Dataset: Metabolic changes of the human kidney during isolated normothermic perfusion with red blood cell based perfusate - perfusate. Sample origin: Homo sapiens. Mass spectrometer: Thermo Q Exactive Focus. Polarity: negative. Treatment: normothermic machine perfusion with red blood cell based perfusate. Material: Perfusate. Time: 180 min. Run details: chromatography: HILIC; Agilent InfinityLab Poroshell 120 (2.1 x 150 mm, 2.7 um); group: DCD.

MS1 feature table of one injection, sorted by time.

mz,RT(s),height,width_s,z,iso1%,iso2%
205.035,781,1.4e5,15,-,-,-
149.009,781,6.7e4,10,-,-,-
316.044,781,5.3e4,3,-,-,-
173.045,781,3.6e4,4,-,-,-
159.030,781,3.6e4,10,-,-,-
85.999,781,3.1e4,11,-,-,-
308.060,782,1.4e5,31,-,-,-
190.035,782,8.7e4,9,-,-,-
140.986,782,6.6e4,41,-,-,-
270.062,782,5.9e4,7,-,-,-
122.033,782,4.8e4,29,-,-,-
74.033,782,4.6e4,9,-,-,-
151.040,782,4.2e4,8,-,-,-
376.918,782,2.9e4,2,-,-,-
159.077,782,2.9e4,3,-,-,-
134.865,782,3.6e4,5,-,-,-
236.971,782,3.5e4,7,-,-,-
130.060,782,3.3e4,8,-,-,-
353.010,782,2.9e4,6,-,-,-
768.789,782,3.0e4,19,-,-,-
220.944,782,2.9e4,2,-,-,-
174.893,783,2.5e5,3,-,-,-
180.900,783,9.7e4,49,-,-,-
125.900,783,6.6e4,2,-,-,-
217.003,783,6.0e4,12,-,-,-
256.905,783,3.4e4,11,3,68,-
149.108,783,3.2e4,14,-,-,-
192.023,783,2.7e5,22,-,-,-
370.060,783,1.7e5,29,-,-,-
224.095,783,7.1e4,408,-,-,-
165.951,783,6.6e4,3,-,-,-
98.967,783,5.4e4,25,-,-,-
311.168,783,3.8e4,9,-,-,-
290.077,783,3.6e4,8,-,-,-
307.876,783,3.5e4,3,-,-,-
131.035,783,3.0e4,14,-,-,-
172.901,783,8.5e4,71,-,-,-
209.030,783,5.0e4,11,-,-,-
189.040,783,3.2e4,4,-,-,-
119.000,784,5.0e4,27,-,-,-
